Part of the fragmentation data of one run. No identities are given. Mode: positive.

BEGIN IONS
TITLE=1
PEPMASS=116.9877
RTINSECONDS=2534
72.0743 2
98.0852 3
99.0453 10
100.0763 29
100.1135 100
100.9909 2
101.0033 2
101.0600 3
115.0554 14
END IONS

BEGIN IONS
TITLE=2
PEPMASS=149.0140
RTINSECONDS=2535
98.9779 8
103.0559 30
105.0349 31
105.0710 14
107.0755 14
113.0243 4
113.0616 9
114.0594 6
114.0940 8
115.0401 9
115.0556 7
115.0775 14
116.0725 45
116.9873 16
117.0594 10
117.0728 6
120.9814 8
121.0317 12
121.0660 9
121.1023 18
122.0980 6
123.0814 7
130.0522 16
130.0892 9
130.1244 6
131.0288 7
131.0512 100
131.0874 13
132.0573 8
132.0847 15
132.1037 50
133.0301 8
133.0645 13
134.9982 17
135.9594 5
138.9927 5
END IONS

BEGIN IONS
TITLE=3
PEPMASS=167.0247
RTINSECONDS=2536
98.9773 1
102.9714 1
105.0354 5
107.0867 1
109.0664 1
111.0225 100
112.0255 1
116.9877 18
120.0830 8
120.9829 6
121.0179 2
121.0879 2
121.0982 2
134.9986 25
135.0466 2
138.9939 10
139.0289 3
139.0536 9
149.0190 1
149.0616 1
149.0988 1
150.0942 1
151.0993 1
153.0097 32
167.0263 2
END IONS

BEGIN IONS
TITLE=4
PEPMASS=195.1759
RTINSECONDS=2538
105.9367 21
107.0874 9
109.1031 4
113.0983 3
117.9375 4
118.9448 3
119.9528 4
121.1032 22
123.9474 21
131.0035 5
131.9539 4
133.9688 3
135.1192 5
135.9506 4
136.9553 9
137.1349 9
149.0151 15
149.9646 20
153.9646 3
154.9664 4
161.0990 6
162.9632 3
163.0428 8
163.0780 7
163.9797 3
166.9888 3
167.0257 29
167.9752 100
177.0105 6
177.1672 64
178.1706 5
179.1102 4
181.0119 6
181.9906 23
185.0361 3
195.1772 3
END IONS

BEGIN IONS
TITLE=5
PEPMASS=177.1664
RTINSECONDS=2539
100.9604 5
101.0609 5
105.0703 5
107.0873 32
109.1033 11
111.0460 17
115.0770 17
117.0721 9
119.0882 5
121.0313 5
121.1034 92
122.1059 6
127.0761 4
129.0568 36
131.0051 5
131.0884 11
135.0837 4
135.1186 18
141.0927 5
143.0729 18
144.0671 5
144.9514 4
145.0366 5
148.9450 4
149.0249 72
149.1345 6
150.0268 6
158.9663 6
159.0828 13
159.1160 4
161.0851 16
162.9614 10
163.0481 53
164.0499 6
167.0261 34
177.1672 100
END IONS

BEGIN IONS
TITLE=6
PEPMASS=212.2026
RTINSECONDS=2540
105.0357 6
107.0875 25
109.1033 18
113.0983 8
121.1032 85
122.1068 5
125.0981 5
133.0884 23
134.9981 5
135.1190 21
137.1347 21
139.1145 10
149.0143 9
149.0618 12
149.1357 7
150.0665 5
151.1004 4
152.9763 4
153.0091 8
165.0073 8
166.9895 11
167.0257 18
170.9817 5
177.0101 6
177.1265 9
177.1669 100
178.1715 11
179.0259 11
180.0294 5
181.0063 7
183.0200 6
184.9990 8
195.0202 18
195.1256 34
197.0354 5
198.9953 6
END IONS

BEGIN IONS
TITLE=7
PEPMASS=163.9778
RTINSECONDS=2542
99.9367 12
101.0105 33
105.0357 34
107.0771 13
111.0457 17
115.0410 26
115.0781 18
117.0719 18
117.9482 9
119.0210 72
119.0869 15
120.1033 27
121.0668 29
122.0704 9
122.0989 55
129.0572 36
129.1290 9
130.0677 9
132.0830 9
132.1025 13
133.0343 19
135.9586 20
136.9552 28
137.0321 100
145.0674 29
146.0692 11
146.9996 9
147.0466 37
147.0679 24
147.0769 24
149.0319 27
150.0338 15
150.9703 30
151.0465 21
153.9692 19
154.9663 12
END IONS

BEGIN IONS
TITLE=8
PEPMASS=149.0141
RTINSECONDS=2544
98.9785 9
102.0594 5
103.0561 33
104.0604 8
105.0356 42
105.0710 22
107.0766 13
113.0622 9
114.0925 10
115.0415 24
115.0777 17
116.0731 41
116.9878 21
117.0580 14
117.0900 6
120.0840 5
120.9842 5
121.0309 9
121.0687 9
121.1030 20
122.0984 6
123.0824 5
130.0510 19
130.0881 17
131.0193 5
131.0518 100
131.0880 23
132.0539 7
132.0826 24
132.1035 99
133.0336 6
133.0664 12
133.0882 7
134.9966 35
135.9597 7
138.9937 12
END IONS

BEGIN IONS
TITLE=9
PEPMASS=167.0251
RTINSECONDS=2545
98.9770 3
102.9714 2
103.0075 2
103.0555 1
105.0350 7
107.0874 2
109.0663 2
111.0224 100
112.0262 1
116.9877 32
120.0828 14
120.9829 10
121.0185 3
121.0861 4
121.1012 3
123.0823 1
134.9988 45
135.0471 4
135.9579 1
138.9940 14
139.0295 5
139.0538 9
149.0242 2
149.0604 2
149.0993 1
149.1309 2
150.0953 2
151.1008 2
153.0097 54
153.9687 1
154.0136 1
167.0254 4
END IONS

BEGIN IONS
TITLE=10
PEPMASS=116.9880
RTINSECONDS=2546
98.0743 2
99.0539 7
100.0769 27
100.1131 100
100.9933 3
101.8599 2
109.0105 2
113.9984 2
114.0992 2
115.0549 13
END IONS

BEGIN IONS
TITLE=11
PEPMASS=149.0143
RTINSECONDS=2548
98.9754 6
102.0566 5
103.0558 23
105.0345 45
105.0718 14
106.0649 8
107.0777 14
113.0619 19
114.0640 6
114.0934 17
115.0404 23
115.0765 18
116.0728 38
116.1100 7
116.9883 21
117.0723 10
120.0890 5
120.9828 8
121.0300 10
121.0669 11
121.1033 20
122.0995 6
123.0814 7
130.0521 23
130.0903 14
131.0210 5
131.0522 100
131.0883 23
132.0648 12
132.1039 92
133.0290 5
133.0655 12
133.0851 6
134.9597 6
135.0010 30
138.9930 15
END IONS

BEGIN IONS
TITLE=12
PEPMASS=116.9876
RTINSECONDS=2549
98.9877 2
99.0437 2
100.0769 26
100.1137 100
100.9931 2
101.0681 3
115.0555 14
END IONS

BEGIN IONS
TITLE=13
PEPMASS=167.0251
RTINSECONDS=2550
98.9771 2
102.9723 2
103.0076 1
103.0563 1
105.0350 8
107.0881 2
109.0663 2
111.0224 100
112.0257 2
116.9879 29
120.0826 12
120.9830 10
121.0184 2
121.0856 4
123.0821 1
134.9987 39
135.0468 4
135.9587 2
138.0327 1
138.9937 14
139.0279 4
139.0540 9
149.0236 2
149.0629 3
149.0975 2
149.1212 2
150.0949 2
151.0999 3
153.0095 49
153.9691 1
154.0143 1
156.9668 1
167.0258 4
END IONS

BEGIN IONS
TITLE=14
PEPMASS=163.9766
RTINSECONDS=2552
99.9360 12
101.0106 41
105.0355 62
107.0744 15
111.0460 22
111.1183 12
115.0408 32
115.0554 21
115.0770 22
117.0718 33
117.9474 16
119.0210 71
119.0876 15
120.1043 31
121.0679 34
122.0986 62
129.0572 47
130.0665 16
132.0839 13
132.1040 34
133.0333 25
135.9581 19
136.9551 26
137.0315 100
145.0678 35
146.0701 22
147.0476 51
147.0688 30
147.0811 33
149.0313 25
149.9749 14
150.0318 16
150.9710 31
151.0472 36
153.9701 23
154.9667 16
END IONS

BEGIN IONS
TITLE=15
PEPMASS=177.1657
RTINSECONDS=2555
101.0619 3
105.0728 6
107.0878 35
109.1032 12
111.0460 16
113.0719 5
115.0777 19
116.0723 4
117.0727 7
119.0870 4
121.0305 3
121.1032 96
122.1078 6
127.0519 5
129.0571 30
131.0028 4
131.0873 10
135.0832 3
135.1192 21
141.0931 8
143.0730 17
144.0675 7
145.0392 3
145.0731 5
145.1255 3
149.0252 58
149.1346 7
150.0282 4
158.9667 4
159.0813 14
161.0844 19
162.9632 8
163.0482 34
164.0490 4
167.0260 22
177.1674 100
END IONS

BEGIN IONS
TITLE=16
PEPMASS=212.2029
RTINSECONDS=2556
105.0361 4
107.0872 24
109.1033 18
113.0981 9
121.1033 85
122.1066 5
123.1191 3
125.0977 5
133.0883 19
134.9989 3
135.1190 20
137.1350 20
139.1140 9
149.0148 5
149.0621 9
149.1354 7
150.0652 4
151.0985 3
152.9737 4
153.0091 6
165.0067 4
166.9895 8
167.0252 11
170.9841 3
177.0115 3
177.1268 6
177.1673 100
178.1705 10
179.0254 5
180.0300 3
181.0047 4
183.0209 5
185.0000 5
195.0204 11
195.1254 23
198.9952 3
END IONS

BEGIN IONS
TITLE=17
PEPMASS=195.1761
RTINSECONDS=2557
105.9367 21
107.0874 8
109.1031 4
113.0984 4
117.9378 4
118.9450 3
119.9528 4
121.1034 24
123.9477 21
125.0982 3
131.0041 4
131.9536 5
133.9684 3
135.1190 6
135.9504 3
136.9555 8
137.1351 9
149.0148 11
149.9646 20
153.9633 3
154.9662 4
161.0988 5
162.9627 3
163.0426 7
163.0782 6
163.9801 3
166.9880 3
167.0258 22
167.9751 100
177.0096 4
177.1673 73
178.1703 6
179.1104 3
181.0111 4
181.9907 22
195.1769 3
END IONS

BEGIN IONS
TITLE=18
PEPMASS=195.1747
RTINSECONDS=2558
105.9367 22
107.0873 7
109.1030 2
113.0984 3
117.9377 4
118.9446 3
119.9526 4
121.1033 17
123.9476 20
131.0038 4
131.9536 4
133.9683 3
135.1190 4
135.9503 3
136.9555 9
137.1348 7
149.0148 13
149.9644 20
153.9637 3
154.9666 4
161.0992 6
162.9635 3
163.0426 6
163.0779 6
163.9805 3
166.9892 3
167.0258 23
167.9751 100
177.0105 4
177.1673 49
178.1702 4
179.1107 3
180.9788 3
181.0101 5
181.9906 22
195.1759 3
END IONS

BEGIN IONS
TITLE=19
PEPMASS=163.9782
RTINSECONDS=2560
99.9369 11
101.0091 36
105.0350 47
105.0737 9
107.0749 15
111.0459 23
111.1185 11
115.0423 27
115.0762 23
117.0716 32
117.9480 10
118.0737 8
118.0844 8
119.0208 66
119.0867 15
120.1048 28
121.0661 34
122.0984 60
129.0566 54
130.0667 10
132.0808 12
133.0338 22
135.9590 20
136.9550 18
137.0317 100
145.0675 34
146.0719 21
147.0475 46
147.0678 36
149.0318 25
149.9750 9
150.0315 16
150.9712 28
151.0473 27
153.9702 19
154.9651 11
END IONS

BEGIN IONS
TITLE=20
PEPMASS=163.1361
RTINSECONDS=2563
105.0352 73
105.0710 10
106.0684 9
107.0752 13
107.0838 11
111.0458 11
115.0423 17
115.0541 24
115.0766 18
116.0746 14
117.0717 64
117.9465 9
118.0738 10
120.0824 8
120.1043 15
121.0674 81
122.0981 30
127.0783 21
129.0577 29
130.0644 22
131.0210 17
131.0548 8
132.0830 27
133.0313 10
134.0708 10
135.0481 12
135.0823 13
135.9592 12
144.0684 18
145.0678 94
146.0692 14
147.0473 28
149.0321 100
149.9736 8
150.0329 13
153.9694 18
END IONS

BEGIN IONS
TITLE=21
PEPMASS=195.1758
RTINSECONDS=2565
105.9367 21
107.0874 8
109.1035 3
113.0978 3
117.9378 4
118.9446 3
119.9524 4
121.1033 22
123.9475 20
125.0982 3
131.0038 5
131.9537 4
133.9686 3
135.1189 5
135.9510 3
136.9554 9
137.1348 8
149.0150 13
149.9647 19
153.9634 3
154.9667 4
161.0990 4
162.9635 2
163.0421 5
163.0779 5
163.9801 3
166.9885 3
167.0258 25
167.9751 100
177.0107 4
177.1672 65
178.1707 6
181.0111 5
181.9906 22
185.0357 2
195.1767 3
END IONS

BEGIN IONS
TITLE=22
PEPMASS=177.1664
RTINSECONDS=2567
100.9613 5
105.0710 6
107.0877 33
109.1031 10
111.0457 19
112.9927 5
113.0721 6
115.0777 20
116.0735 5
117.0723 8
121.1034 80
122.1065 6
127.0517 4
129.0569 30
131.0035 9
131.0518 4
131.0888 11
135.1187 21
141.0937 5
143.0725 15
144.0695 7
145.0366 5
145.0764 4
145.1232 4
148.9463 4
149.0242 56
149.1367 7
158.9672 6
159.0819 16
161.0841 19
162.9615 14
163.0479 58
164.0514 7
166.9577 5
167.0256 49
177.1669 100
END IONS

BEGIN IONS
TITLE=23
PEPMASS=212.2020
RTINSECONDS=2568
105.0352 6
107.0872 26
109.1035 19
113.0979 9
116.9885 7
121.1032 87
122.1072 6
133.0888 28
134.9985 9
135.1192 23
137.1354 19
139.1141 8
149.0148 11
149.0623 12
149.1354 7
150.0655 7
151.0994 6
152.9739 6
153.0089 13
165.0080 9
166.9897 19
167.0246 24
170.9828 5
177.0102 7
177.1259 9
177.1668 100
178.1702 10
179.0256 15
180.0292 7
181.0054 11
183.0204 11
184.9989 9
195.0201 29
195.1253 40
197.0356 7
198.9957 7
END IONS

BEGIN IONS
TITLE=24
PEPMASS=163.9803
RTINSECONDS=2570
99.9372 10
101.0103 37
105.0349 30
107.0762 10
111.0467 13
111.1193 10
115.0414 19
115.0535 16
115.0767 17
117.0725 22
117.9479 11
118.0746 9
119.0215 63
119.0867 16
120.1041 23
121.0666 19
122.0985 58
129.0572 31
130.0677 8
132.0812 11
133.0336 16
135.9584 22
136.9559 15
137.0320 100
145.0677 26
146.0699 12
147.0001 11
147.0464 40
147.0727 27
149.0311 28
149.9735 11
150.0315 17
150.9709 27
151.0461 21
153.9691 21
154.9661 13
END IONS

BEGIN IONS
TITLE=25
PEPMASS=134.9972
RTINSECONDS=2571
102.0935 1
103.0563 1
105.0716 7
106.0690 1
107.0508 3
107.0874 2
109.0126 15
109.0662 4
109.1027 2
110.0160 1
114.0934 13
115.0562 3
115.0780 5
116.0725 13
117.0736 2
118.0687 1
119.0207 3
119.0871 3
120.0463 2
120.0839 2
120.9834 1
121.0419 100
121.1016 6
131.0687 2
131.0864 3
132.1037 2
133.0309 1
133.0675 6
133.1033 2
134.9978 1
END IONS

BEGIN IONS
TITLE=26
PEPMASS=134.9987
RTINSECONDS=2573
98.9765 3
99.0441 3
102.0943 7
103.0400 8
103.0998 3
104.0474 2
105.0723 7
106.0728 6
107.0508 60
107.0873 26
108.0034 3
108.0869 11
109.0125 100
115.0557 6
116.0732 28
116.1054 2
116.9877 14
117.0733 26
118.0340 2
118.0680 5
118.0866 2
119.0816 5
120.0473 2
120.0850 5
120.9794 4
121.0577 2
121.0897 8
124.0781 3
133.0307 10
134.9997 26
END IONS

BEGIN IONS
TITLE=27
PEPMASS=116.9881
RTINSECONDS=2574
98.9871 1
99.0469 2
99.0803 2
100.0462 2
100.0782 21
100.1142 100
100.9933 2
101.0624 3
101.9589 1
115.0572 14
115.0930 1
END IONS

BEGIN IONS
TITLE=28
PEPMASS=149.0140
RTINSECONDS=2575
98.9784 7
102.0594 5
103.0568 21
105.0356 40
105.0707 17
106.0648 6
107.0767 10
113.0611 9
114.0647 4
114.0925 8
115.0415 16
115.0766 12
116.0722 37
116.9880 14
117.0574 10
117.0939 5
120.9821 5
121.0305 10
121.0668 9
121.1025 22
122.0993 7
123.0832 6
130.0540 14
130.0886 11
131.0517 100
131.0874 18
132.0535 8
132.0823 16
132.1044 49
133.0343 6
133.0645 8
133.0885 6
135.0000 20
135.9608 6
138.9944 7
147.0430 4
END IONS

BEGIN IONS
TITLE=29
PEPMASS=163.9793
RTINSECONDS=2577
99.9356 11
101.0103 38
105.0349 51
107.0745 20
111.0466 16
115.0431 32
115.0774 22
117.0725 29
117.9482 10
118.0746 13
118.9455 12
119.0211 81
119.0877 22
120.1040 30
121.0668 38
122.0989 55
123.0823 14
129.0567 39
129.1286 10
130.0665 13
132.0823 13
133.0333 26
133.0652 10
135.9590 27
136.9556 26
137.0319 100
145.0675 37
146.0717 17
147.0475 53
147.0768 33
149.0300 32
150.0319 17
150.9728 39
151.0471 33
153.9693 25
154.9682 15
END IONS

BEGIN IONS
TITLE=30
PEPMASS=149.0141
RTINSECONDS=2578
98.9783 8
99.9375 4
102.0569 5
103.0562 24
105.0354 34
105.0708 12
106.0658 4
107.0845 8
113.0618 11
114.0593 7
114.0939 9
115.0409 15
115.0760 10
116.0731 31
116.9884 11
117.0596 9
117.9472 4
121.0298 8
121.0666 8
121.1027 22
122.0625 4
122.1021 4
130.0520 18
130.0880 11
131.0253 5
131.0511 100
131.0869 15
132.0550 6
132.0827 10
132.1034 42
133.0326 5
133.0649 9
133.0880 6
134.9994 11
135.0684 4
138.9944 3
END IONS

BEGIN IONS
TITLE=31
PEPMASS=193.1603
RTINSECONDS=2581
103.9418 11
107.0879 18
109.0667 50
109.1027 16
111.0461 14
114.0934 14
115.0771 18
119.0517 38
119.0880 24
121.9517 10
123.0830 10
123.1186 20
123.9480 11
133.0355 11
133.1037 19
135.1188 45
137.0980 19
143.0729 17
147.9680 17
149.1349 11
149.9630 19
151.0324 22
160.9632 44
161.0325 38
161.0862 14
164.9867 28
165.0308 22
165.9799 82
169.0432 13
175.1516 38
178.9737 35
179.0263 100
179.9926 24
180.0185 11
183.0208 34
193.1609 43
END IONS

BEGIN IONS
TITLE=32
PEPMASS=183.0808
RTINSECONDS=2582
98.9861 21
105.0355 100
105.9375 8
106.0383 6
109.1034 6
111.0224 26
119.0506 5
119.0871 5
123.0467 10
123.0828 11
123.1187 6
123.9483 11
125.0620 10
127.0174 22
132.9597 6
135.9590 5
136.0779 13
136.9553 14
137.0976 8
139.0544 12
146.9984 8
148.9874 6
149.9717 11
150.9716 40
153.9693 6
154.9669 8
155.0491 6
165.0107 49
165.0566 5
165.0938 9
167.0593 7
167.0851 13
167.9771 35
168.9823 30
169.0495 5
183.0827 39
END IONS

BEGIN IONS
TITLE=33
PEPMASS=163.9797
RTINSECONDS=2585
99.9365 20
101.0107 49
105.0361 50
105.0719 15
107.0755 18
111.0460 29
111.1182 12
115.0429 26
115.0536 30
115.0768 31
117.0716 32
117.9481 26
119.0215 86
119.0874 19
120.1038 38
121.0668 29
122.0984 70
129.0565 60
130.0656 15
132.0834 18
133.0329 31
135.9578 52
136.9552 18
137.0318 100
145.0674 39
146.0734 14
146.9993 12
147.0479 55
147.0790 44
149.0320 36
149.9759 21
150.0329 17
150.9719 26
151.0475 32
153.9697 40
154.9661 13
END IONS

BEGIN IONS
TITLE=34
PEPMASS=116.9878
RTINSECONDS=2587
96.0801 2
98.9809 1
99.0486 5
100.0560 2
100.0778 28
100.1139 100
100.9936 3
101.0610 2
103.0535 1
115.0563 19
END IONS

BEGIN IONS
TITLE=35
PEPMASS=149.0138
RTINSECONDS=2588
98.9766 38
99.9368 12
102.0581 6
103.0562 21
105.0352 47
105.0716 19
106.0649 6
107.0744 12
113.0628 12
114.0965 10
115.0423 12
115.0761 12
116.0732 36
116.9878 75
117.0575 10
117.0741 8
117.9483 19
120.0873 6
120.9826 19
121.0315 14
121.0685 13
121.1037 19
122.1022 6
130.0516 22
130.0871 9
131.0208 21
131.0520 99
131.0875 23
131.9630 7
132.0562 9
132.1036 75
133.0343 12
133.0661 7
134.9986 100
135.9580 44
138.9939 32
END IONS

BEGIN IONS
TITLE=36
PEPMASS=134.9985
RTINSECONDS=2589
98.9750 4
99.0453 3
102.0943 10
103.0408 8
103.0964 2
104.0605 2
105.0401 3
105.0710 9
106.0725 10
107.0520 50
107.0866 29
108.0033 3
108.0837 5
109.0123 100
113.0367 3
115.0560 6
116.0728 28
116.1103 4
116.9881 20
117.0727 24
117.1158 2
118.0340 3
118.0700 9
119.0392 4
119.0876 10
120.0873 7
120.9831 6
121.0580 2
121.0904 13
121.9680 4
124.0787 3
131.0029 3
133.0303 15
134.9981 26
END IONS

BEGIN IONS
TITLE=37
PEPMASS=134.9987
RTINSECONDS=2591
101.0102 2
102.0932 1
102.9721 1
103.0563 2
105.0720 9
106.0710 1
107.0513 4
107.0881 1
108.0825 1
109.0126 17
109.0670 5
109.1031 2
111.0226 2
114.0936 16
115.0559 3
115.0776 6
116.0727 14
116.9878 1
117.0724 2
119.0206 3
119.0871 4
120.0461 2
120.0844 2
120.9827 2
121.0417 100
121.1022 9
131.0682 2
131.0873 2
132.1037 3
133.0312 1
133.0673 9
133.1025 2
134.9992 2
END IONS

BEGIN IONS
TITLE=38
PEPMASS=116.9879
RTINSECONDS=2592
41.9219 1
89.0803 2
98.9919 2
99.0443 6
99.0798 2
100.0773 19
100.1141 100
101.0599 2
101.1119 1
102.0873 2
102.9884 2
106.9611 2
111.0805 2
112.1537 1
115.0566 12
115.0801 2
END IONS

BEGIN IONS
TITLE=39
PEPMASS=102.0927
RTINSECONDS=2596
101.0620 2
101.0812 16
102.0530 1
102.0931 100
102.1295 41
END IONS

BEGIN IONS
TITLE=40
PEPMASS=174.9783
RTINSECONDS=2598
98.9611 15
111.0465 62
111.0818 13
112.0897 10
113.0733 13
114.0931 30
115.0393 12
115.0779 100
116.0730 90
119.0876 11
121.1031 15
125.0980 11
128.9413 11
129.0573 17
129.0938 8
130.0991 45
131.0876 13
133.1053 9
139.0784 10
139.1135 35
141.0931 15
142.9507 8
143.0728 30
143.1084 25
143.9667 10
144.0681 27
146.9468 27
157.1044 14
157.1236 21
158.0951 35
158.1574 19
159.0798 15
160.9627 52
161.0840 14
161.9677 8
164.9580 23
END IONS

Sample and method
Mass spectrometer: Bruker qTOF
Preparation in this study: 1 micromolar amino acid standard mix analysed on a Bruker HD qTOF.
Sample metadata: run type: standard; material: amino acid standard mix, 1 micromolar
Data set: amino acid standard
